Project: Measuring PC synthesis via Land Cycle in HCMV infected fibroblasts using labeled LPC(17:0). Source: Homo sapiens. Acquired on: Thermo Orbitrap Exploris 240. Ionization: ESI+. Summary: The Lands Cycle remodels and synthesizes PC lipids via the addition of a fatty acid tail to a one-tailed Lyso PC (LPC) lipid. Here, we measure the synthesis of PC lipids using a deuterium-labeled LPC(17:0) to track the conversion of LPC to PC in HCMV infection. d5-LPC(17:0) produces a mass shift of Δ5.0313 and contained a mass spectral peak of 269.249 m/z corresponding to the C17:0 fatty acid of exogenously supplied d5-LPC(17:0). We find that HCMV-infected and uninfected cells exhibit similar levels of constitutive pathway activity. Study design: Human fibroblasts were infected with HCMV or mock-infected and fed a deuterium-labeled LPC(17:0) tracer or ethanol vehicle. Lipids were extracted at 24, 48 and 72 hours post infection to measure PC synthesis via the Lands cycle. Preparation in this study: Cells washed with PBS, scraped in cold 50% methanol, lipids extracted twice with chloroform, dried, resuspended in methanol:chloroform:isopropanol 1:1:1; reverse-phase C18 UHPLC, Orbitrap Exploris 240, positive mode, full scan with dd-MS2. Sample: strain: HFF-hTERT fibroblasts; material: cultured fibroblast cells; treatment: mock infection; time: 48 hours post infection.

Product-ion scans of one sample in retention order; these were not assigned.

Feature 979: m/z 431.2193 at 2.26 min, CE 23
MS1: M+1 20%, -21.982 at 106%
- 50-100%: 431.220
- 0-15%: 65.942 69.033 80.948 91.042 212.996 228.969 330.148 361.027

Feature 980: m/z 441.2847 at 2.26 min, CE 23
- 50-100%: 312.133
- 15-50%: 85.992 110.859 228.965 311.130 381.780

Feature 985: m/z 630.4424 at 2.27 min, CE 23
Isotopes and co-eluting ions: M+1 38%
- 50-100%: 117.091 131.071 202.089 228.967
- 15-50%: 67.012 89.039 237.772 287.179 467.143 496.979

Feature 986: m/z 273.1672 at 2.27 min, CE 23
- 50-100%: 273.167
- 0-15%: 62.982 105.956 129.119 202.089 228.960

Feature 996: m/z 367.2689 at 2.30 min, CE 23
- 50-100%: 176.143
- 15-50%: 190.086 294.185 322.180
- 0-15%: 276.183 309.105

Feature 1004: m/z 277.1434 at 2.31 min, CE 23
- 50-100%: 277.141
- 15-50%: 235.169
- 0-15%: 82.986 166.886 180.844

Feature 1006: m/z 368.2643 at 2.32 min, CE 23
- 50-100%: 176.143 177.147 190.086 295.189 323.183
- 15-50%: 191.090 294.185
- 0-15%: 59.022 149.149 165.138 277.186 309.105 311.119 320.225 322.179

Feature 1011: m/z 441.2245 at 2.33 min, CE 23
- 50-100%: 441.222
- 0-15%: 84.114 85.926 107.887 228.968 311.129 312.134 383.141 383.244

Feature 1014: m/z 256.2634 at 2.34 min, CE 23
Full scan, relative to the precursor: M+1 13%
- 50-100%: 256.264
- 0-15%: 80.948

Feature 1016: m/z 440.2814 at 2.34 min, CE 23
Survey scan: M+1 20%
- 50-100%: 311.129
- 0-15%: 70.889 88.905 228.966 355.982 440.279

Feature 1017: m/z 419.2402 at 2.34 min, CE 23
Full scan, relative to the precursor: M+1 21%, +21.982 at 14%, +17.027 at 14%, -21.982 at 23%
- 50-100%: 419.240
- 0-15%: 56.060 64.074 80.948 181.167 228.964 306.996 363.172 376.113

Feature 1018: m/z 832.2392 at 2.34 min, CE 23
- 50-100%: 355.069
- 15-50%: 221.085 281.051 299.061
- 0-15%: 143.897 149.045 197.004 199.117 223.948 415.037 428.859 429.089 434.841 503.108 788.203

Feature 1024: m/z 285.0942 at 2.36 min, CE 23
- 50-100%: 285.094
- 0-15%: 57.909 107.049 129.125 160.131 213.049 267.122 267.174 268.092

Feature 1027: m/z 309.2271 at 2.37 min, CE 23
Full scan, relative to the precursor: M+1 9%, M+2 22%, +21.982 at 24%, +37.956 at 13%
- 50-100%: 80.948 228.960 263.201 281.024 283.126
- 15-50%: 59.049 78.977 99.020

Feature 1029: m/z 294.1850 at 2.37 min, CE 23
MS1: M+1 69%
- 50-100%: 294.185
- 0-15%: 176.107 202.066 202.089 228.963

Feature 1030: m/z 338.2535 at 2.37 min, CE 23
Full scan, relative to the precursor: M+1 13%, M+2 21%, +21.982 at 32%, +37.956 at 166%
- 50-100%: 338.165 338.240 338.264 338.342

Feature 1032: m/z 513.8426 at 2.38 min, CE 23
- 50-100%: 94.103 163.849 228.914 276.953 278.114 347.679 494.318

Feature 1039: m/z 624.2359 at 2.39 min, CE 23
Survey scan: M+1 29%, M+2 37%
- 50-100%: 202.089
- 15-50%: 134.837 147.882 168.038 260.310 305.881

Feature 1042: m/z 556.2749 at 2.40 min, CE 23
- 50-100%: 77.434 83.513 91.552 94.721 95.035 105.514 106.351 117.091 319.598 353.307

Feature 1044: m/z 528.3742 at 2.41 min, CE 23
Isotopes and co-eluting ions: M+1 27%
- 50-100%: 87.044 228.968
- 15-50%: 70.932 100.086 104.074 195.919 202.089

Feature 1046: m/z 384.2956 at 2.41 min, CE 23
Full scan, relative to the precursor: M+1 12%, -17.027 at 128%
- 50-100%: 64.904 116.885 126.014 164.045 227.247 228.968 313.699

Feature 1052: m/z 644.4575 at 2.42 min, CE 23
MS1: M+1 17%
- 50-100%: 87.044
- 15-50%: 82.078 117.091 228.964 466.098

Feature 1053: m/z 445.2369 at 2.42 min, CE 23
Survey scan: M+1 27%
- 50-100%: 445.236
- 0-15%: 80.948 151.859 181.144 228.964 338.344 342.804 356.172

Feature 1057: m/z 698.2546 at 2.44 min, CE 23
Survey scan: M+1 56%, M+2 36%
- 50-100%: 80.948 101.112 151.860 221.085 228.965 239.095 295.103 578.502 580.991

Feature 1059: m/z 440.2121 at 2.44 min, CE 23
- 50-100%: 311.130 440.212
- 0-15%: 103.870 167.950 173.182 199.035 228.966 250.956

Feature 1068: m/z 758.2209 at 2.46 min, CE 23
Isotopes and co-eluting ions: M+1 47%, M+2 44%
- 50-100%: 299.062 429.089 503.107
- 15-50%: 221.085 239.095 281.050 355.070 359.029 415.036
- 0-15%: 80.948 149.045 167.056 202.089 225.043 228.967 295.103 341.017 758.225

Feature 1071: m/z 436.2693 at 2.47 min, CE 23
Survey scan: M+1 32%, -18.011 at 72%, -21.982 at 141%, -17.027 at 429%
- 50-100%: 80.948 134.013 202.089 345.360
- 15-50%: 114.904 129.057

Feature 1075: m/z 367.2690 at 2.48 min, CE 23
- 50-100%: 176.143
- 15-50%: 190.086 294.185 322.180
- 0-15%: 309.104

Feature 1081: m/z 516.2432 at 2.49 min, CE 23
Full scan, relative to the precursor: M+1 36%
- 50-100%: 516.243
- 0-15%: 57.877 60.310 62.172 71.693 74.871 116.632 143.059 158.708 271.496 316.555 428.282 480.618

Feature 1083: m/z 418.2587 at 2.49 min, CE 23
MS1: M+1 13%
- 50-100%: 57.912 59.067 80.948 127.895

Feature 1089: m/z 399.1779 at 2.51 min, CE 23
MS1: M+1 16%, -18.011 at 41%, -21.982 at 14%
- 50-100%: 399.177
- 0-15%: 73.001 85.106 114.153 228.971 378.157

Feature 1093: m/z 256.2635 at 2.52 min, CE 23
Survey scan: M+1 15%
- 50-100%: 256.263

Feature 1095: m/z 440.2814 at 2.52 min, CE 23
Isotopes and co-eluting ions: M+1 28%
- 50-100%: 311.130
- 0-15%: 59.035 112.030 116.068 139.066 176.894 263.707 356.257 440.277

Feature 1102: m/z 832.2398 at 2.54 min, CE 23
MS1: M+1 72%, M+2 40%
- 50-100%: 355.070
- 15-50%: 221.085 239.096 299.062
- 0-15%: 148.922 202.066 202.089 228.964 281.050 330.059 415.477 426.655 606.567 680.059 721.303

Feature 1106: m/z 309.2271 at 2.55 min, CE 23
- 50-100%: 75.096 80.948 228.963 283.127
- 15-50%: 63.051 188.922 263.202

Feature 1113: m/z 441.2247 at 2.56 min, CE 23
- 50-100%: 441.223
- 0-15%: 58.957 86.876 163.815 179.026 218.003 228.962 268.204 299.894 312.134 374.092 387.897

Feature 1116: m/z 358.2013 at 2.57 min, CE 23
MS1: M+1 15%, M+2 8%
- 50-100%: 358.203
- 15-50%: 159.044

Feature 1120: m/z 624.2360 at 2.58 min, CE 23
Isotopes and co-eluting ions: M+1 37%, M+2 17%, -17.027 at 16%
- 50-100%: 202.078
- 15-50%: 75.466 194.601 315.551 488.933
- 0-15%: 344.007

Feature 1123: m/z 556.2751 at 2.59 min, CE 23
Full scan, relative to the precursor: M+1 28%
- 50-100%: 202.077
- 15-50%: 115.897 203.083 228.961 228.973 528.085
- 0-15%: 77.101 104.889 106.857

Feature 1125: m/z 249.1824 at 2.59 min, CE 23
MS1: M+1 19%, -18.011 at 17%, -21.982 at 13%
- 50-100%: 249.184
- 15-50%: 202.078
- 0-15%: 53.020 80.948 82.033 123.962 126.893 179.066 189.164 203.082

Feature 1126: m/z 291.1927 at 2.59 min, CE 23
- 50-100%: 202.078 291.195
- 0-15%: 221.154 228.963 242.892 264.861 273.184

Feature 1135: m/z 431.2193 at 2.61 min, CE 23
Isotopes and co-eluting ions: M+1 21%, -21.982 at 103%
- 50-100%: 431.219
- 15-50%: 202.078
- 0-15%: 88.881 144.162 228.958 228.971 270.234 343.014 361.027 406.739

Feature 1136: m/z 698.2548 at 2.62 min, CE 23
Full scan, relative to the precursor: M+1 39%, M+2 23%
- 50-100%: 202.078
- 15-50%: 80.948 169.830 197.214 203.084 228.971 239.096 295.102 369.122 546.158 578.954
- 0-15%: 81.101 132.884

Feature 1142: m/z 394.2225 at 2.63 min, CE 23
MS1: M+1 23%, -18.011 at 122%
- 50-100%: 225.112 228.967
- 15-50%: 92.894 105.033

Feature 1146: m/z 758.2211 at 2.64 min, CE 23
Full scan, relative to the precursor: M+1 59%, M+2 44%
- 50-100%: 299.062 415.036 429.088 503.107
- 15-50%: 221.085 239.094 281.051 355.070 359.028
- 0-15%: 80.948 144.824 149.045 162.931 163.803 167.055 171.948 225.043 295.102 330.263 341.018 389.715 394.993 466.338 494.494 503.039 548.089 645.104 758.217

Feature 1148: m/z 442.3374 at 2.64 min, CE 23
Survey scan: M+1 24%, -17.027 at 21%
- 50-100%: 202.089 313.835
- 15-50%: 83.003 283.303

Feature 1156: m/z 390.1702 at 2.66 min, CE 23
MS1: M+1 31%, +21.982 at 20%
- 50-100%: 114.948 131.086 268.097
- 15-50%: 337.020

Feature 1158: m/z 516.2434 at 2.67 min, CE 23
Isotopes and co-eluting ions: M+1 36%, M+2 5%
- 50-100%: 516.243
- 0-15%: 71.907 226.214 396.403 514.338

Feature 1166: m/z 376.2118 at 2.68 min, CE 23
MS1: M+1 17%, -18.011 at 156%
- 50-100%: 54.916 57.968 84.119 88.910 88.978 93.056 228.962 376.214

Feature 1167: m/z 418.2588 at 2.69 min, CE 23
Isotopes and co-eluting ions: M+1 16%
- 50-100%: 53.248 68.294 84.286 110.193 124.220 202.089 228.968
- 15-50%: 54.406

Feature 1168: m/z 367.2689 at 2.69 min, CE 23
- 50-100%: 176.143
- 15-50%: 190.086 294.185 322.180
- 0-15%: 111.000 136.883 141.887
